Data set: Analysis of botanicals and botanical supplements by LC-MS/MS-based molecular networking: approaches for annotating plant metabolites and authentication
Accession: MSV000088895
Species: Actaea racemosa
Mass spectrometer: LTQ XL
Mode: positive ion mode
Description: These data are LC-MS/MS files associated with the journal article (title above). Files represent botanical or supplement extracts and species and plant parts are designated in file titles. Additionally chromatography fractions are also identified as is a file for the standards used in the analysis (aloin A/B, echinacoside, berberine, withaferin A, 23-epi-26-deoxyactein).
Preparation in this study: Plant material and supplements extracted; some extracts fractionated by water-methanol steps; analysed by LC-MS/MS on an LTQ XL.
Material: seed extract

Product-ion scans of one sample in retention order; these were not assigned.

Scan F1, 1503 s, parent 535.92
m/z | RA
:--- | :---
223.24 | 6
319.20 | 6
371.43 | 12
397.45 | 7
433.51 | 7
435.73 | 17
451.58 | 6
458.54 | 6
459.81 | 13
463.28 | 7
467.31 | 6
474.97 | 8
475.59 | 34
476.58 | 11
477.56 | 6
479.53 | 7
508.44 | 6
517.67 | 49
518.62 | 14
520.36 | 9
521.61 | 72
535.72 | 100

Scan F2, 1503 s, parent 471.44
m/z | RA
:--- | :---
187.10 | 3
189.09 | 4
219.14 | 4
265.44 | 3
269.12 | 3
279.33 | 6
299.35 | 4
341.38 | 10
343.21 | 4
345.48 | 4
349.42 | 5
367.47 | 10
377.50 | 8
395.43 | 7
397.41 | 6
402.68 | 8
413.37 | 7
417.54 | 16
425.59 | 5
435.45 | 32
453.55 | 100
471.60 | 15

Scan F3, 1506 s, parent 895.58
m/z | RA
:--- | :---
425.46 | 100
493.59 | 67
708.20 | 5
709.74 | 11
741.91 | 5
791.75 | 10
794.52 | 5
808.24 | 8
809.49 | 24
813.95 | 5
815.20 | 7
821.37 | 6
826.83 | 11
835.87 | 17
836.95 | 13
837.85 | 6
846.95 | 5
851.49 | 40
866.11 | 9
867.90 | 8
873.02 | 12
877.72 | 22

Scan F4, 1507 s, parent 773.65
m/z | RA
:--- | :---
305.33 | 1
365.46 | 6
441.47 | 3
501.50 | 16
502.35 | 2
519.51 | 6
577.56 | 9
578.53 | 2
637.50 | 30
638.53 | 4
645.65 | 2
687.82 | 1
713.59 | 100
714.63 | 20
755.49 | 4
773.62 | 2

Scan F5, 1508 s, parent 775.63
m/z | RA
:--- | :---
366.36 | 1
367.34 | 1
442.24 | 2
443.42 | 2
501.55 | 3
502.44 | 4
503.55 | 5
520.46 | 1
521.37 | 2
578.59 | 1
579.49 | 5
638.83 | 11
639.59 | 43
649.71 | 2
689.58 | 100
713.25 | 2
715.48 | 55
716.68 | 3
731.54 | 8
732.55 | 2
757.77 | 1
775.60 | 2

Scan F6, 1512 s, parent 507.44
m/z | RA
:--- | :---
171.07 | 9
243.20 | 31
259.12 | 5
287.31 | 4
377.43 | 6
381.28 | 100
382.38 | 8
388.89 | 5
390.81 | 16
409.63 | 4
421.45 | 73
422.30 | 13
435.41 | 8
438.84 | 11
439.60 | 6
449.48 | 5
461.29 | 6
463.57 | 5
475.50 | 6
477.50 | 12
489.57 | 32
507.43 | 61

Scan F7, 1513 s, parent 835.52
m/z | RA
:--- | :---
649.57 | 14
667.50 | 21
689.52 | 6
709.56 | 91
729.12 | 6
749.61 | 100
753.72 | 4
761.94 | 5
767.64 | 4
775.67 | 8
777.18 | 6
783.90 | 6
791.58 | 59
792.74 | 6
800.79 | 6
807.88 | 8
811.67 | 4
813.42 | 4
815.93 | 6
817.41 | 4
823.37 | 5
825.25 | 5

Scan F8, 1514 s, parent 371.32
m/z | RA
:--- | :---
192.51 | 3
201.21 | 4
208.65 | 4
235.10 | 3
243.11 | 9
255.18 | 2
258.98 | 3
271.14 | 3
273.09 | 3
283.09 | 2
283.97 | 6
302.86 | 3
311.28 | 3
313.41 | 4
321.40 | 12
325.34 | 21
327.38 | 8
330.38 | 3
335.27 | 6
341.38 | 9
353.39 | 25
371.47 | 100

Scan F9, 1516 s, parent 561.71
m/z | RA
:--- | :---
393.25 | 12
394.35 | 3
493.51 | 13
503.58 | 2
517.48 | 1
525.55 | 1
543.59 | 1
561.61 | 100

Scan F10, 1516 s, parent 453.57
m/z | RA
:--- | :---
150.84 | 9
158.08 | 14
161.23 | 10
173.06 | 8
187.09 | 49
189.22 | 41
201.15 | 100
202.99 | 17
229.23 | 10
240.13 | 9
247.25 | 9
253.36 | 15
311.20 | 16
323.60 | 13
335.26 | 24
339.35 | 9
341.68 | 9
349.40 | 26
367.32 | 14
395.39 | 27
417.52 | 63
435.43 | 13

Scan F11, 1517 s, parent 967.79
m/z | RA
:--- | :---
493.56 | 23
494.52 | 69
495.57 | 100
496.52 | 70
497.52 | 19
705.16 | 1
773.35 | 10
849.46 | 1
867.44 | 7
927.45 | 2
967.98 | 1

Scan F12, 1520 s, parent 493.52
m/z | RA
:--- | :---
178.86 | 4
323.23 | 2
324.40 | 1
365.65 | 9
366.41 | 2
380.29 | 5
393.36 | 10
435.50 | 2
436.52 | 28
437.32 | 1
463.63 | 2
475.44 | 3
493.49 | 100

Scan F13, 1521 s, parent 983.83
m/z | RA
:--- | :---
519.58 | 44
565.49 | 10
569.54 | 12
602.90 | 20
659.18 | 12
659.89 | 25
705.49 | 94
750.59 | 10
751.29 | 49
828.04 | 26
867.75 | 41
879.51 | 56
883.02 | 80
885.40 | 17
897.57 | 22
913.41 | 65
923.76 | 49
933.23 | 19
939.90 | 100
965.93 | 11
969.73 | 14
984.18 | 50

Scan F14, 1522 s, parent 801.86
m/z | RA
:--- | :---
333.29 | 29
477.69 | 7
491.47 | 100
533.54 | 10
543.79 | 13
551.31 | 35
666.53 | 13
678.14 | 6
681.49 | 8
686.42 | 13
689.92 | 7
693.09 | 10
701.79 | 9
720.03 | 10
739.84 | 7
741.80 | 19
757.81 | 21
765.78 | 6
768.28 | 22
771.62 | 10
783.79 | 30
801.77 | 10

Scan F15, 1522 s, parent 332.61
m/z | RA
:--- | :---
118.89 | 20
119.93 | 1
212.22 | 27
213.33 | 4
214.33 | 8
215.14 | 2
217.06 | 1
240.29 | 100
241.35 | 27
287.25 | 2
315.17 | 2

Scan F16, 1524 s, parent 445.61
m/z | RA
:--- | :---
189.17 | 1
255.18 | 1
282.95 | 1
288.28 | 1
305.36 | 2
331.31 | 15
333.28 | 2
345.12 | 1
371.24 | 2
371.98 | 3
373.49 | 1
385.30 | 1
387.42 | 11
399.52 | 2
401.49 | 1
402.37 | 2
403.52 | 1
409.19 | 3
413.44 | 1
427.45 | 8
429.02 | 1
445.50 | 100

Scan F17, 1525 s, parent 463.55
m/z | RA
:--- | :---
171.01 | 5
199.15 | 21
209.06 | 2
215.10 | 7
259.24 | 2
305.11 | 2
311.24 | 5
313.31 | 3
315.48 | 5
337.29 | 100
338.34 | 9
377.42 | 50
378.46 | 3
391.48 | 4
392.33 | 2
400.41 | 5
403.60 | 5
405.34 | 15
419.60 | 4
427.41 | 4
445.68 | 9
463.55 | 49

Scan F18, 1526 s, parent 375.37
m/z | RA
:--- | :---
231.29 | 2
246.03 | 3
249.12 | 20
252.91 | 2
254.32 | 4
256.35 | 2
259.05 | 4
260.99 | 3
279.17 | 3
300.98 | 4
302.27 | 2
303.19 | 4
315.18 | 2
317.52 | 17
318.50 | 3
329.34 | 4
331.08 | 2
339.56 | 6
343.39 | 24
345.55 | 1
357.30 | 8
375.29 | 100

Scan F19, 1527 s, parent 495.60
m/z | RA
:--- | :---
201.04 | 6
275.35 | 6
298.40 | 6
311.42 | 10
339.34 | 6
341.25 | 13
381.44 | 6
393.52 | 7
407.36 | 6
409.56 | 8
417.77 | 13
425.49 | 7
435.47 | 18
437.37 | 38
451.51 | 13
457.37 | 8
459.59 | 7
463.50 | 26
465.50 | 7
477.48 | 43
481.53 | 8
495.59 | 100

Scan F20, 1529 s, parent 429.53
m/z | RA
:--- | :---
259.57 | 1
261.18 | 21
262.14 | 4
285.39 | 1
288.38 | 1
301.10 | 1
311.27 | 2
313.12 | 2
317.27 | 5
341.21 | 1
345.38 | 2
355.43 | 1
369.49 | 2
371.34 | 10
372.91 | 1
383.37 | 2
385.15 | 1
391.40 | 2
397.30 | 4
399.53 | 2
411.23 | 2
429.47 | 100

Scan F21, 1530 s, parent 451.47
m/z | RA
:--- | :---
175.12 | 5
187.19 | 12
189.04 | 5
201.13 | 14
213.15 | 8
216.97 | 10
253.41 | 5
295.41 | 6
321.36 | 9
323.30 | 21
359.35 | 6
365.52 | 8
367.43 | 8
377.43 | 9
382.85 | 8
387.23 | 7
391.47 | 9
393.45 | 9
405.60 | 11
415.43 | 26
423.75 | 5
433.49 | 100

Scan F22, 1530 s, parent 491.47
m/z | RA
:--- | :---
205.33 | 19
311.22 | 21
349.27 | 16
355.40 | 59
363.41 | 22
375.03 | 43
389.24 | 25
390.53 | 28
391.40 | 35
403.62 | 16
423.25 | 65
429.56 | 17
431.62 | 42
433.46 | 75
445.63 | 19
447.50 | 37
459.40 | 21
460.97 | 18
461.96 | 32
473.55 | 100
476.38 | 56
491.61 | 81

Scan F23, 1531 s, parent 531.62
m/z | RA
:--- | :---
176.05 | 8
337.45 | 9
381.51 | 12
431.55 | 7
443.67 | 18
445.53 | 10
471.61 | 16
473.53 | 78
474.52 | 26
475.41 | 17
485.43 | 18
487.33 | 13
488.69 | 13
495.26 | 9
499.32 | 17
501.30 | 14
502.46 | 9
513.57 | 77
514.53 | 26
515.58 | 18
516.63 | 8
531.61 | 100

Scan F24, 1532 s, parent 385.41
m/z | RA
:--- | :---
122.99 | 4
135.11 | 5
139.00 | 4
157.05 | 6
167.16 | 10
177.16 | 4
205.34 | 4
217.07 | 13
223.25 | 4
227.14 | 4
256.80 | 22
259.00 | 19
266.81 | 6
273.39 | 10
275.27 | 8
293.35 | 23
311.16 | 4
313.37 | 5
317.14 | 9
367.54 | 100
370.10 | 5
385.45 | 87

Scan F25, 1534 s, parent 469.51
m/z | RA
:--- | :---
144.94 | 4
171.06 | 4
173.05 | 4
175.14 | 5
187.26 | 5
199.14 | 4
201.21 | 7
226.87 | 5
239.23 | 5
251.33 | 6
295.25 | 28
297.34 | 11
313.44 | 12
323.37 | 10
339.31 | 5
343.31 | 5
349.39 | 5
393.38 | 6
401.02 | 9
423.61 | 4
433.53 | 26
451.40 | 100

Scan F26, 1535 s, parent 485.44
m/z | RA
:--- | :---
259.34 | 14
309.29 | 23
349.11 | 50
368.91 | 15
373.26 | 21
385.38 | 55
397.39 | 19
403.80 | 21
417.28 | 75
423.44 | 18
425.50 | 78
427.32 | 64
429.37 | 63
441.41 | 46
442.84 | 23
443.89 | 100
449.52 | 37
453.41 | 44
454.55 | 16
455.54 | 48
467.38 | 88
485.67 | 69

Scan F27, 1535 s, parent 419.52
m/z | RA
:--- | :---
154.95 | 6
171.08 | 13
200.69 | 6
216.94 | 3
237.07 | 5
251.20 | 4
289.37 | 3
293.23 | 100
294.23 | 19
319.45 | 3
331.38 | 19
333.27 | 33
344.55 | 3
347.40 | 6
350.79 | 5
359.19 | 6
361.38 | 11
373.48 | 5
383.24 | 5
401.52 | 40
402.53 | 6
419.49 | 16

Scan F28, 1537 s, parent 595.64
m/z | RA
:--- | :---
199.02 | 6
215.34 | 5
271.19 | 10
287.25 | 10
303.43 | 7
331.29 | 26
332.35 | 9
347.38 | 7
379.72 | 7
449.40 | 13
469.50 | 40
470.43 | 7
509.42 | 100
510.52 | 32
523.67 | 11
524.72 | 7
535.48 | 17
537.40 | 5
551.42 | 9
559.40 | 20
577.77 | 12
595.63 | 95

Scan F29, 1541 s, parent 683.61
m/z | RA
:--- | :---
317.36 | 7
331.29 | 21
333.38 | 71
373.36 | 13
375.25 | 7
387.47 | 14
389.47 | 78
419.53 | 10
463.50 | 10
505.76 | 9
557.49 | 13
571.71 | 13
585.69 | 23
597.55 | 60
598.58 | 17
611.59 | 11
613.75 | 38
623.64 | 43
625.54 | 6
647.65 | 10
665.55 | 15
683.65 | 100

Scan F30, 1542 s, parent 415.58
m/z | RA
:--- | :---
247.25 | 2
277.21 | 1
301.58 | 2
315.27 | 1
317.37 | 2
326.17 | 1
327.26 | 2
329.36 | 1
333.32 | 4
339.51 | 2
340.33 | 2
355.36 | 13
357.34 | 4
369.32 | 5
373.40 | 2
379.02 | 1
383.43 | 2
385.31 | 5
388.47 | 1
397.59 | 11
398.56 | 2
415.46 | 100

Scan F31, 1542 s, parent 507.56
m/z | RA
:--- | :---
243.20 | 17
259.14 | 5
287.13 | 5
349.21 | 4
381.24 | 45
382.40 | 10
391.36 | 47
392.45 | 12
421.43 | 43
422.42 | 11
435.44 | 5
438.94 | 8
447.43 | 10
449.38 | 9
475.52 | 8
477.55 | 25
478.66 | 7
489.50 | 5
490.57 | 5
492.52 | 100
493.60 | 24
507.56 | 67

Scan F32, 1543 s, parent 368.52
m/z | RA
:--- | :---
185.20 | 4
197.06 | 4
199.05 | 2
225.03 | 7
240.10 | 4
242.91 | 2
245.16 | 3
257.57 | 4
270.29 | 4
271.03 | 3
280.01 | 4
304.22 | 11
308.35 | 1
311.15 | 2
317.54 | 7
321.47 | 6
324.79 | 2
333.48 | 12
340.36 | 2
350.41 | 14
352.71 | 5
368.69 | 100

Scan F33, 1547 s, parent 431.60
m/z | RA
:--- | :---
145.26 | 8
209.36 | 3
227.05 | 3
247.25 | 5
302.33 | 3
307.35 | 7
318.39 | 4
319.30 | 5
327.33 | 5
329.38 | 6
343.23 | 3
361.37 | 8
362.89 | 15
371.41 | 5
373.25 | 4
378.32 | 5
387.36 | 4
397.45 | 7
399.49 | 4
401.50 | 10
413.46 | 15
431.47 | 100

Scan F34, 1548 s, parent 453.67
m/z | RA
:--- | :---
201.13 | 23
263.33 | 10
299.34 | 11
313.15 | 21
327.39 | 20
349.38 | 18
353.45 | 52
367.32 | 11
379.15 | 13
381.28 | 18
385.40 | 13
393.49 | 30
395.36 | 24
397.48 | 14
407.50 | 35
417.65 | 19
421.45 | 31
423.48 | 17
426.75 | 12
431.01 | 12
435.43 | 100
436.39 | 12

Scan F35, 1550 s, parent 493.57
m/z | RA
:--- | :---
300.27 | 16
355.78 | 35
357.52 | 16
362.85 | 25
375.27 | 35
377.32 | 62
395.38 | 26
409.64 | 17
421.58 | 14
433.61 | 30
435.30 | 46
436.45 | 22
447.55 | 43
461.58 | 46
462.54 | 30
463.58 | 15
464.29 | 29
465.29 | 16
475.60 | 52
476.60 | 41
478.46 | 43
493.51 | 100

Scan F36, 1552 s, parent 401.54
m/z | RA
:--- | :---
192.24 | 2
217.00 | 4
265.05 | 4
271.18 | 3
273.26 | 2
289.08 | 13
298.44 | 1
299.25 | 2
301.48 | 2
327.36 | 6
328.49 | 2
330.30 | 4
331.17 | 5
332.99 | 7
343.37 | 13
344.08 | 2
358.25 | 3
369.32 | 11
371.21 | 3
373.08 | 2
383.38 | 5
401.48 | 100

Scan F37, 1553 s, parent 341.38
m/z | RA
:--- | :---
137.14 | 9
148.93 | 8
163.27 | 58
185.07 | 23
207.13 | 10
210.95 | 23
217.31 | 28
223.01 | 46
224.02 | 10
224.90 | 17
269.47 | 10
271.10 | 8
273.17 | 11
281.42 | 22
283.11 | 15
285.21 | 9
310.99 | 23
313.62 | 22
315.22 | 10
323.31 | 100
326.53 | 28
341.56 | 61

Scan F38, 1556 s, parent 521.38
m/z | RA
:--- | :---
363.41 | 11
373.28 | 9
381.18 | 35
391.40 | 100
392.86 | 9
395.15 | 13
405.31 | 12
421.39 | 28
445.64 | 12
447.45 | 14
461.50 | 46
463.45 | 36
473.58 | 14
475.61 | 10
477.56 | 11
485.40 | 23
489.25 | 25
491.44 | 69
492.14 | 9
503.47 | 57
506.54 | 54
521.52 | 35

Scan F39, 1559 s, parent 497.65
m/z | RA
:--- | :---
335.42 | 15
341.09 | 10
353.62 | 20
371.23 | 15
381.42 | 16
383.41 | 12
397.40 | 11
407.68 | 7
419.55 | 83
429.33 | 8
435.35 | 9
437.43 | 62
439.35 | 55
451.21 | 16
453.49 | 41
461.50 | 34
465.58 | 38
467.48 | 7
468.56 | 10
479.52 | 100
480.26 | 9
497.55 | 79

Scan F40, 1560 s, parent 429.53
m/z | RA
:--- | :---
169.19 | 3
187.06 | 3
188.87 | 4
261.12 | 7
301.31 | 23
302.20 | 3
310.35 | 2
316.07 | 2
317.31 | 13
332.52 | 2
341.14 | 11
343.45 | 2
355.82 | 2
358.42 | 1
361.02 | 2
371.31 | 4
385.60 | 3
391.43 | 9
393.32 | 3
397.38 | 3
411.44 | 6
429.54 | 100

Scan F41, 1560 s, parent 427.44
m/z | RA
:--- | :---
167.04 | 34
170.94 | 4
185.02 | 3
189.01 | 22
203.15 | 2
301.09 | 81
302.14 | 2
315.23 | 100
316.24 | 8
327.63 | 2
329.45 | 2
341.62 | 1
343.47 | 1
353.59 | 2
367.44 | 2
369.44 | 2
381.43 | 5
385.36 | 1
391.53 | 4
397.44 | 4
409.48 | 5
412.31 | 3

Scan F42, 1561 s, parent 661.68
m/z | RA
:--- | :---
349.44 | 2
363.41 | 2
430.57 | 2
435.44 | 3
449.58 | 5
458.44 | 2
462.45 | 15
463.52 | 3
476.44 | 26
477.40 | 4
478.53 | 2
492.48 | 2
502.56 | 6
534.49 | 9
543.55 | 29
544.65 | 4
548.50 | 36
549.48 | 7
589.60 | 100
590.70 | 14
605.61 | 3
633.62 | 4

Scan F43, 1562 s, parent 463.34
m/z | RA
:--- | :---
199.15 | 24
215.22 | 11
291.39 | 5
337.32 | 100
338.32 | 7
347.45 | 5
349.37 | 6
377.28 | 46
378.16 | 4
391.34 | 9
400.60 | 4
401.59 | 4
403.46 | 5
405.44 | 12
417.66 | 5
419.50 | 10
427.37 | 22
428.54 | 6
431.56 | 5
434.66 | 8
445.50 | 16
463.54 | 22

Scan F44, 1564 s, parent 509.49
m/z | RA
:--- | :---
231.41 | 1
293.22 | 3
296.87 | 2
341.22 | 11
382.63 | 6
384.67 | 2
390.85 | 2
393.38 | 36
394.47 | 3
409.51 | 4
411.54 | 4
435.84 | 3
440.92 | 4
449.59 | 4
451.35 | 5
473.74 | 2
479.51 | 13
480.37 | 2
491.69 | 8
494.51 | 100
495.57 | 28
509.37 | 13

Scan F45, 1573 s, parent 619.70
m/z | RA
:--- | :---
363.33 | 1
427.46 | 1
437.47 | 15
438.59 | 2
520.29 | 1
538.34 | 1
539.86 | 1
559.60 | 1
561.71 | 2
576.49 | 1
587.68 | 2
601.73 | 2
604.04 | 1
619.63 | 100

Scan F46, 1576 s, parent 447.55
m/z | RA
:--- | :---
175.07 | 9
231.24 | 11
243.28 | 19
244.21 | 18
245.27 | 14
257.17 | 47
258.33 | 21
293.33 | 11
309.12 | 19
310.32 | 10
317.35 | 21
321.44 | 13
344.34 | 14
389.37 | 49
401.64 | 12
403.57 | 21
429.50 | 29
430.34 | 16
431.37 | 34
432.36 | 100
433.46 | 39
447.61 | 33

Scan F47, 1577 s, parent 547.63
m/z | RA
:--- | :---
325.44 | 2
365.19 | 1
385.30 | 1
393.32 | 2
463.60 | 1
487.62 | 2
489.40 | 5
501.89 | 1
502.91 | 1
509.40 | 2
514.66 | 2
517.72 | 1
529.48 | 100
530.51 | 10
547.70 | 88

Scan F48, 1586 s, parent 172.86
m/z | RA
:--- | :---
56.66 | 3
116.03 | 5
131.96 | 100
133.09 | 7
143.97 | 5
145.05 | 3
155.17 | 5
173.15 | 53

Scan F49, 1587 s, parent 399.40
m/z | RA
:--- | :---
135.15 | 8
148.90 | 6
149.91 | 8
191.06 | 7
217.10 | 71
231.40 | 11
241.72 | 5
269.13 | 8
272.89 | 5
289.30 | 5
299.39 | 10
307.32 | 22
315.32 | 8
339.56 | 14
353.47 | 11
356.45 | 5
357.73 | 8
361.29 | 14
367.56 | 5
369.45 | 6
381.47 | 39
399.44 | 100

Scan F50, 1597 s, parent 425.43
m/z | RA
:--- | :---
190.27 | 4
216.98 | 5
255.32 | 8
257.04 | 3
269.42 | 4
281.19 | 9
282.42 | 4
299.29 | 16
307.34 | 6
309.15 | 5
337.48 | 5
357.13 | 13
363.26 | 2
365.36 | 100
367.34 | 4
369.55 | 11
380.64 | 2
389.19 | 2
393.53 | 16
397.15 | 8
407.44 | 8
425.40 | 43

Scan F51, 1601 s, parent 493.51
m/z | RA
:--- | :---
289.26 | 19
341.39 | 34
347.51 | 21
363.26 | 17
365.45 | 41
369.25 | 19
389.66 | 28
397.32 | 25
411.68 | 21
419.48 | 37
423.18 | 26
425.19 | 37
433.53 | 100
435.73 | 42
436.56 | 17
437.51 | 13
446.15 | 43
457.85 | 14
461.42 | 19
463.60 | 54
475.60 | 91
493.43 | 37

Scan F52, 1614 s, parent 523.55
m/z | RA
:--- | :---
323.23 | 5
368.27 | 1
376.44 | 1
393.36 | 100
394.35 | 19
421.37 | 2
435.44 | 4
453.48 | 54
454.48 | 10
463.62 | 2
465.27 | 1
487.50 | 2
490.44 | 1
491.58 | 21
492.51 | 3
493.42 | 47
494.67 | 12
505.56 | 6
506.56 | 5
508.49 | 65
509.57 | 15
523.61 | 8

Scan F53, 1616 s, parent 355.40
m/z | RA
:--- | :---
177.28 | 2
188.23 | 6
219.10 | 8
226.93 | 2
243.33 | 7
265.10 | 5
267.08 | 100
268.24 | 8
270.92 | 3
283.05 | 3
285.02 | 12
285.91 | 1
311.13 | 3
314.34 | 2
319.09 | 1
324.41 | 3
337.20 | 2
355.47 | 18

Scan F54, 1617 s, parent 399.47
m/z | RA
:--- | :---
148.98 | 14
155.59 | 7
156.25 | 23
178.88 | 4
210.24 | 14
211.31 | 4
217.15 | 4
232.43 | 5
243.18 | 23
244.00 | 10
280.98 | 9
287.20 | 13
300.23 | 50
315.27 | 16
322.09 | 4
341.31 | 16
356.55 | 20
363.33 | 17
367.44 | 4
381.41 | 18
384.53 | 4
399.58 | 100

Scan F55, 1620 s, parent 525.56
m/z | RA
:--- | :---
262.29 | 3
323.23 | 5
394.22 | 53
395.32 | 87
396.50 | 25
398.70 | 3
441.28 | 7
449.59 | 3
453.34 | 3
454.56 | 23
455.48 | 41
456.48 | 11
457.96 | 11
462.46 | 9
493.45 | 29
494.72 | 13
495.52 | 40
496.61 | 11
507.61 | 11
510.58 | 100
511.57 | 31
525.52 | 42

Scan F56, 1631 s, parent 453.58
m/z | RA
:--- | :---
187.00 | 3
213.07 | 3
247.32 | 3
257.23 | 5
293.42 | 3
309.10 | 3
311.38 | 3
319.51 | 4
321.30 | 4
347.46 | 4
351.44 | 4
363.37 | 5
365.42 | 7
379.45 | 4
381.26 | 13
383.53 | 14
389.47 | 3
397.51 | 3
407.47 | 6
417.52 | 26
425.55 | 8
435.48 | 100

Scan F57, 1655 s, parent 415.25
m/z | RA
:--- | :---
172.11 | 100
204.07 | 2
210.03 | 3
211.19 | 2
221.18 | 2
243.11 | 7
244.06 | 3
250.90 | 1
252.83 | 1
261.25 | 2
275.32 | 3
300.15 | 37
341.12 | 2
344.77 | 2
355.39 | 1
357.22 | 4
358.32 | 3
369.42 | 3
383.55 | 6
385.24 | 2
397.50 | 5
415.46 | 28

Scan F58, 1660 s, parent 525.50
m/z | RA
:--- | :---
291.87 | 2
371.39 | 2
395.36 | 100
396.45 | 12
399.76 | 3
414.30 | 2
453.10 | 2
457.90 | 3
467.51 | 6
468.73 | 2
479.20 | 3
482.51 | 3
484.03 | 4
485.00 | 2
489.68 | 6
492.92 | 3
493.62 | 29
494.60 | 11
495.65 | 4
496.51 | 3
507.50 | 6
525.67 | 26

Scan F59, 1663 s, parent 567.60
m/z | RA
:--- | :---
177.05 | 1
207.42 | 2
281.39 | 1
305.57 | 2
337.58 | 1
349.58 | 2
377.46 | 3
378.47 | 1
383.54 | 1
430.88 | 2
453.60 | 1
487.65 | 1
494.82 | 3
507.44 | 100
508.59 | 23
509.48 | 1
538.29 | 1
545.41 | 3
548.49 | 2
549.54 | 13
553.88 | 1
567.70 | 10

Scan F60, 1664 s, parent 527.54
m/z | RA
:--- | :---
356.89 | 6
382.28 | 8
387.35 | 9
395.55 | 8
396.56 | 34
397.47 | 100
398.33 | 5
401.31 | 11
407.52 | 5
409.83 | 7
411.35 | 6
412.03 | 16
448.63 | 5
455.88 | 5
459.07 | 20
467.60 | 13
485.72 | 9
493.78 | 6
495.65 | 35
496.37 | 6
498.70 | 6
527.58 | 34

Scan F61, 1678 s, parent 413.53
m/z | RA
:--- | :---
233.32 | 6
244.02 | 2
286.87 | 5
291.19 | 5
301.22 | 17
302.46 | 5
311.23 | 8
313.10 | 2
315.10 | 2
333.21 | 9
339.94 | 2
345.22 | 35
353.02 | 4
368.36 | 1
395.54 | 13
413.59 | 100

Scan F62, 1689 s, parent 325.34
m/z | RA
:--- | :---
120.56 | 2
142.85 | 16
163.17 | 22
197.07 | 8
198.95 | 3
206.96 | 62
208.94 | 96
221.02 | 2
225.29 | 3
237.33 | 4
247.24 | 5
256.80 | 100
265.16 | 7
266.44 | 6
267.12 | 20
279.21 | 17
289.39 | 9
292.94 | 2
307.41 | 22

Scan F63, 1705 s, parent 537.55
m/z | RA
:--- | :---
197.43 | 12
204.16 | 13
274.38 | 8
281.82 | 10
303.21 | 13
349.66 | 8
369.31 | 100
393.68 | 19
401.05 | 8
405.49 | 10
410.02 | 15
410.87 | 36
411.98 | 15
416.94 | 13
417.83 | 7
420.65 | 37
468.76 | 15
469.75 | 15
477.60 | 53
499.73 | 32
505.51 | 17
519.71 | 47
